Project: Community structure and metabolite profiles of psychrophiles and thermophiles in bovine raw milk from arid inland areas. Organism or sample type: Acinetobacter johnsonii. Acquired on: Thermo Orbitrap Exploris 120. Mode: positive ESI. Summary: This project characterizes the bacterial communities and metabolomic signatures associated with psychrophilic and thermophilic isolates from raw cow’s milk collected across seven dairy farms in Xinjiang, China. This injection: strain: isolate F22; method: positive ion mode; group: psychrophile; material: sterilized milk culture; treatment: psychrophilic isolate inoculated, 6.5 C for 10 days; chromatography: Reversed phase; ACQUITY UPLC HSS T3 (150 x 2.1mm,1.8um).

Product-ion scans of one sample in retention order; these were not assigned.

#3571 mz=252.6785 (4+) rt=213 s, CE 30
dominant [over 50%] | 123.117 202.108 171.126
major [15 to 50%] | 258.171 193.139 143.095 302.196 145.050 140.144 171.628
minor [4 to 15%] | 162.077 203.112 245.151 124.120 324.218 284.188 212.166 184.135 193.642 301.214 142.597 345.240

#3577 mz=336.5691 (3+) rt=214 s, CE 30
dominant [over 50%] | 202.108 123.117 171.126
major [15 to 50%] | 258.171 193.141 140.144 312.716 284.187
minor [4 to 15%] | 212.165 284.685 184.134 485.287 302.196 585.379 145.050 171.628 324.218 285.185 245.151 234.179 184.171 385.274

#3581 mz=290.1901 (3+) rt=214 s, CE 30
dominant [over 50%] | 202.108 123.117
major [15 to 50%] | 102.092 171.126 143.094 258.171 145.050 246.134 193.139
minor [4 to 15%] | 203.112 140.144 302.199 142.597 345.240 212.166 284.187 324.219 171.628 124.121 143.596 114.566 184.134

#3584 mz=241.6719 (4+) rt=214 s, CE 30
dominant [over 50%] | 171.126 123.117 202.108 258.171
major [15 to 50%] | 140.145 184.638 145.051 268.303 811.676 202.967 319.981

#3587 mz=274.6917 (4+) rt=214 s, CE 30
dominant [over 50%] | 202.108 123.118
major [15 to 50%] | 143.095 193.140 302.197 215.154 203.109 590.766 727.488 174.638

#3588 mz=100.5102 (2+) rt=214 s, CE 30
dominant [over 50%] | 59.061 79.018
major [15 to 50%] | 70.013 55.055 56.965 88.024 83.013 55.018
minor [4 to 15%] | 72.045 171.986

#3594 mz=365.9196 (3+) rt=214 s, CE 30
dominant [over 50%] | 123.118 202.108 143.095
major [15 to 50%] | 146.119 284.686 149.878 346.225 284.191 349.336 285.186 938.370 256.737 485.286 386.735 209.236

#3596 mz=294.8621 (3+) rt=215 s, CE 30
dominant [over 50%] | 202.108 143.095 123.117
major [15 to 50%] | 216.124 250.155 302.197 245.150 159.066 184.134
minor [4 to 15%] | 145.050 162.077 143.596 114.565 250.657 459.272 227.140 324.217 203.111 190.125 416.229 156.103 284.186

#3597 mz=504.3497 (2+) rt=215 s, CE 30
dominant [over 50%] | 123.117 334.729 140.144 341.245 202.108 284.187
major [15 to 50%] | 312.718 485.291 353.752 585.373 335.232 454.303 184.170 760.775 693.219 157.022 498.181 294.878 387.613

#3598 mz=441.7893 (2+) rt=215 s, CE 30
dominant [over 50%] | 216.124 284.685 202.108
major [15 to 50%] | 123.117 334.729 285.184 585.373 485.289 184.134 234.179 391.745 184.171
minor [4 to 15%] | 159.066 335.231 284.186 250.156 324.218 302.197 217.128 586.376 143.095 264.666

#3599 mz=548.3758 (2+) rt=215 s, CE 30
dominant [over 50%] | 356.741 912.582 123.117 146.118 913.590 397.779 202.107 548.374 375.765 429.291
major [15 to 50%] | 624.228 120.987 145.087 170.598

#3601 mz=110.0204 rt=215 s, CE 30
dominant [over 50%] | 87.004
major [15 to 50%] | 77.999 42.034 110.020
minor [4 to 15%] | 88.004

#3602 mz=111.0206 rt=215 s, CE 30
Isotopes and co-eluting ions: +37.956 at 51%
dominant [over 50%] | 87.004
major [15 to 50%] | 77.999 88.004 42.034
minor [4 to 15%] | 89.002 97.010 96.010

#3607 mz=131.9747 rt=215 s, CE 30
dominant [over 50%] | 86.097
minor [4 to 15%] | 88.005 89.940

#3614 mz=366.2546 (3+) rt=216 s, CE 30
dominant [over 50%] | 202.109 123.118
major [15 to 50%] | 215.153 485.290 193.140 357.246 184.169 392.944 804.231 376.537 585.379 743.391 720.914 601.116 589.069

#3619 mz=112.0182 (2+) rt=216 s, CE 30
dominant [over 50%] | 88.004 99.512
major [15 to 50%] | 89.002 100.510 97.010 88.503 98.007
minor [4 to 15%] | 115.964 133.975 78.999 90.507 91.505 100.012 117.960 90.001 138.981 89.503 135.970

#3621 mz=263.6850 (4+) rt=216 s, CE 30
dominant [over 50%] | 123.117 202.108 193.139
major [15 to 50%] | 302.198 143.095 345.240 145.050 193.641 284.187
minor [4 to 15%] | 245.151 184.134 114.566 203.112 162.076 164.611 324.217 234.178 124.121 227.140 243.147 303.201 346.242

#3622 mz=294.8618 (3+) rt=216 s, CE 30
dominant [over 50%] | 143.095 202.108 123.117 216.124
major [15 to 50%] | 245.151 184.134 114.566 302.197 250.155 227.140 145.050
minor [4 to 15%] | 143.596 416.228 190.126 159.066 193.139 162.076 203.111 345.242 123.079 169.098 156.103

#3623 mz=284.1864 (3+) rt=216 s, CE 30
dominant [over 50%] | 143.095 202.108 123.117
major [15 to 50%] | 245.151 114.565 184.134 156.103
minor [4 to 15%] | 145.050 190.125 143.596 402.214 227.140 243.147 203.112 284.186 102.092 184.636 95.086 126.056 190.460 264.669 124.120

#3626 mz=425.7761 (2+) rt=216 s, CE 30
dominant [over 50%] | 284.684
major [15 to 50%] | 123.117 285.186 202.108 384.738 184.134 425.777 385.239
minor [4 to 15%] | 284.187 143.095 264.668 528.331 297.692 485.288 728.431 367.261 327.229 245.151 184.635 567.367 285.687 166.159

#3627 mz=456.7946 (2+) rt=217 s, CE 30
dominant [over 50%] | 102.092
major [15 to 50%] | 123.117 729.419
minor [4 to 15%] | 346.151 202.108 730.431 428.231 529.318 238.196 214.271 104.999

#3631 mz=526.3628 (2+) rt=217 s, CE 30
dominant [over 50%] | 375.768 868.554 123.117 334.729 202.108 184.170 526.362 585.378 485.288 376.270
major [15 to 50%] | 284.187 385.271 476.319 869.562 567.366 335.231 325.723 285.184 302.197 128.107 166.159 768.464

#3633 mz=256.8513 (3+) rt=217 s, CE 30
dominant [over 50%] | 123.117 102.092 202.109
major [15 to 50%] | 143.095 193.140 345.239 156.761 127.873 184.519 158.894 161.143 102.525 108.172 176.887 81.886

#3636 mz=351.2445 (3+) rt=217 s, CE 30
dominant [over 50%] | 202.108 123.117 193.139
major [15 to 50%] | 302.197 334.729 284.187 284.684 585.376 485.287 285.186 193.641 143.095 234.179 324.218
minor [4 to 15%] | 184.170 184.134 335.230 385.275 317.883 345.238 434.783 203.111

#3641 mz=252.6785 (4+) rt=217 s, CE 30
dominant [over 50%] | 123.117 202.108 171.126
major [15 to 50%] | 258.171 193.139 143.095 302.197 145.050 140.144
minor [4 to 15%] | 171.628 193.641 345.239 245.151 301.213 212.164 203.112 193.088 184.134 142.597 124.121 324.219 227.140

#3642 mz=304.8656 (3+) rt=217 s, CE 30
dominant [over 50%] | 102.092
major [15 to 50%] | 123.117 202.108 193.140 346.151
minor [4 to 15%] | 302.198 446.237 265.160 145.050 164.611 324.220 345.241 253.883

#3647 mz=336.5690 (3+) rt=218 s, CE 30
dominant [over 50%] | 202.108 123.117 171.126
major [15 to 50%] | 258.171 312.717 193.140 284.187 140.145 184.134 324.220 171.626 212.166
minor [4 to 15%] | 302.199 341.244 245.151 285.188 541.357 585.377 832.363 126.372 284.686 380.682

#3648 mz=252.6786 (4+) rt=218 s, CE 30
dominant [over 50%] | 123.117 202.108 171.126
major [15 to 50%] | 258.171 193.139 145.050 143.095 302.198 140.145 171.628
minor [4 to 15%] | 193.641 301.215 142.597 227.140 184.135 124.121 284.186 324.219 193.087 345.241 162.077 114.565

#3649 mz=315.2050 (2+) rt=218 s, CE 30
dominant [over 50%] | 102.092
major [15 to 50%] | 123.117 446.240
minor [4 to 15%] | 193.140 81.070 128.107 202.109 84.081 234.178

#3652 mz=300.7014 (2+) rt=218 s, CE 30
dominant [over 50%] | 102.092 216.124 123.117
major [15 to 50%] | 193.139 202.108 416.230 159.066 81.070
minor [4 to 15%] | 217.127 84.081 193.641 303.201 99.044 103.095 324.218 115.040 176.093 424.306 124.121 417.231

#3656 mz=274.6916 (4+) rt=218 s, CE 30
dominant [over 50%] | 123.117 202.108
major [15 to 50%] | 193.139 143.095 215.152 302.197 145.050 146.118 346.224
minor [4 to 15%] | 114.565 246.133 165.108 164.610 345.241 324.219 124.121 245.150 184.134 193.641 215.654 389.265 121.029

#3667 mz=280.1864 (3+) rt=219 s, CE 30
dominant [over 50%] | 123.117 258.171 202.108 171.126
major [15 to 50%] | 216.124 143.095 140.144 149.024 114.566 145.050
minor [4 to 15%] | 171.628 159.066 245.151 250.156 301.213 142.596 324.216 95.086 102.092 416.230 259.174 124.121

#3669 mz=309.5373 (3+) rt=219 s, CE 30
dominant [over 50%] | 202.108 123.118 216.124 143.095
major [15 to 50%] | 104.111 593.412 453.040 106.061 263.437 131.252 265.894 117.134

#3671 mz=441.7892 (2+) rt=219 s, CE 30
dominant [over 50%] | 102.092 216.124
major [15 to 50%] | 123.117 202.108 334.729 485.287 284.187 585.377
minor [4 to 15%] | 234.178 699.410 335.230 159.066 285.184 385.273 586.379 217.126 486.286 103.095 700.416 284.684 193.139 128.107

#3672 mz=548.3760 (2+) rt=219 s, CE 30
dominant [over 50%] | 146.118 548.376 397.784 202.109 912.581 123.117 913.582 184.170 398.286 334.730 144.103
major [15 to 50%] | 357.243 426.883 485.288 629.408 448.283 183.647 124.120

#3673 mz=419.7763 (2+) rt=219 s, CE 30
dominant [over 50%] | 216.124 202.108 312.716 123.117
major [15 to 50%] | 140.144 212.165 341.246 541.351 313.218 485.287 284.186
minor [4 to 15%] | 258.173 212.668 159.066 171.127 217.128 285.188 166.160 184.134 102.092 179.708 794.763

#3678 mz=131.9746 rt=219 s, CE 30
dominant [over 50%] | 86.097
minor [4 to 15%] | 88.005 89.002

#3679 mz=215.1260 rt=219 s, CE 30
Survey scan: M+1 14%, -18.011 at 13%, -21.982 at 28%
dominant [over 50%] | 215.126
minor [4 to 15%] | 204.040 159.066 99.044 57.933 90.958

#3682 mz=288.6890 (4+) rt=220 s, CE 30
dominant [over 50%] | 202.108 123.117
major [15 to 50%] | 145.051 143.095 243.148 193.140 203.113 402.218 245.152 335.069 165.792 227.140
minor [4 to 15%] | 146.099 140.144

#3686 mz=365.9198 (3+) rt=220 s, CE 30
dominant [over 50%] | 202.108 123.117
major [15 to 50%] | 193.139 215.153 146.118 284.189 302.197 356.742 346.223 184.134 629.403 246.134 143.094 285.186 144.103
minor [4 to 15%] | 145.050 215.655 485.287 184.171 585.375 324.219 334.730

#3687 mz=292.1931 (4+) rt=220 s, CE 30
dominant [over 50%] | 202.109 123.117 143.095
major [15 to 50%] | 193.140 216.125 245.150 145.050 302.200 156.104 168.016 176.380 150.060

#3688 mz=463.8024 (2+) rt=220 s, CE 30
dominant [over 50%] | 216.123 123.118
major [15 to 50%] | 256.192 306.697 102.092 202.107 356.746 629.408 159.066 414.260 146.118 378.066 406.288 115.172

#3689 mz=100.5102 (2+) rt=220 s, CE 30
dominant [over 50%] | 59.061 79.018
major [15 to 50%] | 70.013 90.527 163.973 56.965 84.653
minor [4 to 15%] | 62.735

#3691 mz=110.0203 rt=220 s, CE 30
dominant [over 50%] | 87.004
major [15 to 50%] | 77.999 110.020 42.034
minor [4 to 15%] | 88.004

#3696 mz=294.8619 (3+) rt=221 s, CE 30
dominant [over 50%] | 202.108 123.117 102.092 216.124 193.139 143.095
major [15 to 50%] | 302.198 345.240 193.641 324.217 159.066
minor [4 to 15%] | 245.149 145.050 164.610 416.230 115.039 203.112 143.596 217.127 284.187 250.156 243.148

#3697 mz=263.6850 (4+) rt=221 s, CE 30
dominant [over 50%] | 123.117 202.108 193.139
major [15 to 50%] | 143.094 302.197 345.239 145.050
minor [4 to 15%] | 245.151 193.641 324.220 284.187 234.179 203.111 184.134 164.610 114.566 162.077 227.140 303.201 124.121 346.243 243.147

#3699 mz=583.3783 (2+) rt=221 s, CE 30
dominant [over 50%] | 216.124 123.118
major [15 to 50%] | 202.108 334.729 476.319 325.724 184.171 284.189 375.769 285.182 284.686 485.286 166.160 567.376
minor [4 to 15%] | 168.296 385.270 454.281 207.320

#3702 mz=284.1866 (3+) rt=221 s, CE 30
dominant [over 50%] | 202.108 143.095 123.117
major [15 to 50%] | 751.386 316.568 119.833 293.128 202.378

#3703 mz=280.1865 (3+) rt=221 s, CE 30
dominant [over 50%] | 123.117 202.108 171.126 216.123
major [15 to 50%] | 258.171 143.094 140.144 171.628 145.050
minor [4 to 15%] | 95.086 203.112 184.134 143.596 159.067 124.121 142.597 102.092 301.214 259.175 114.565 282.222 245.152

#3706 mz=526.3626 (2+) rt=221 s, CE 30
dominant [over 50%] | 375.768 868.555 202.108 123.117 334.729 184.170 526.363 585.377 485.288
major [15 to 50%] | 284.187 476.318 376.269 385.271 869.561 567.365 284.684 476.820 302.197 285.183 335.231 586.381 166.160

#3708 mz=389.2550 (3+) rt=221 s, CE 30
dominant [over 50%] | 202.109 123.117 216.123 143.095 284.685
major [15 to 50%] | 334.729 250.157 285.185 485.289 193.139 284.188 227.144 184.133 582.448

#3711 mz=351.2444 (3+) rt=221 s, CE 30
dominant [over 50%] | 202.108 123.117 193.139
major [15 to 50%] | 302.197 334.729 284.187 585.376 485.288 284.685 184.134 143.094 324.219 234.178 193.641 285.184
minor [4 to 15%] | 345.239 335.233 203.112 184.170 385.273 245.150 128.107

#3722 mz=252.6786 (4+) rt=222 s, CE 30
dominant [over 50%] | 123.117 202.107 171.126
major [15 to 50%] | 193.139 258.171 143.094 140.144 302.198
minor [4 to 15%] | 301.214 324.218 145.051 193.088 235.516 157.874 142.018 142.597 160.397 236.185 122.239 135.032

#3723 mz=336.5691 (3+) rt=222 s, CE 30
dominant [over 50%] | 123.118 202.108 171.126
major [15 to 50%] | 258.172 312.717 193.140 140.144 212.166 184.136 585.371 341.244 700.752 490.268
minor [4 to 15%] | 243.570 111.413 284.188

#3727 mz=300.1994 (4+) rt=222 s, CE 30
dominant [over 50%] | 193.139 202.109
major [15 to 50%] | 302.198 216.124 145.051 324.215 637.482 140.143 583.545 578.003 143.096 378.310

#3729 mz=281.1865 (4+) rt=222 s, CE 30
dominant [over 50%] | 123.117 171.126 202.108 143.095
major [15 to 50%] | 258.171 216.125 171.628 145.050 140.144 184.134 155.604 124.121
minor [4 to 15%] | 212.167 245.151 156.102 271.717 124.543 508.981

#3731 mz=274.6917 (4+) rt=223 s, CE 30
dominant [over 50%] | 123.117 202.108
major [15 to 50%] | 193.139 143.094 302.197 215.152 145.051 346.223 146.118 114.565 345.241
minor [4 to 15%] | 245.150 246.134 324.219 165.109 215.654 164.611 162.077 193.641 284.188 144.103 184.134

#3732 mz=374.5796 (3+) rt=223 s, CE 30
dominant [over 50%] | 202.107 171.126 123.117
major [15 to 50%] | 216.125 184.134 258.171 140.144 284.683

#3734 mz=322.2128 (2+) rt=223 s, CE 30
dominant [over 50%] | 216.123 123.117 165.108 102.092 346.225 215.152
major [15 to 50%] | 202.108 146.118 159.065 289.176 260.152 246.134 81.070 184.133 436.522 239.697 159.778 70.530 195.353

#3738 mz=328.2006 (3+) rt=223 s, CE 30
dominant [over 50%] | 202.108 123.117
major [15 to 50%] | 143.095 216.124 243.147 245.152
minor [4 to 15%] | 145.051 159.066 402.211 156.104 190.125 250.156 227.140 143.597 817.984 299.702 416.228 714.042 295.713 124.808 192.510
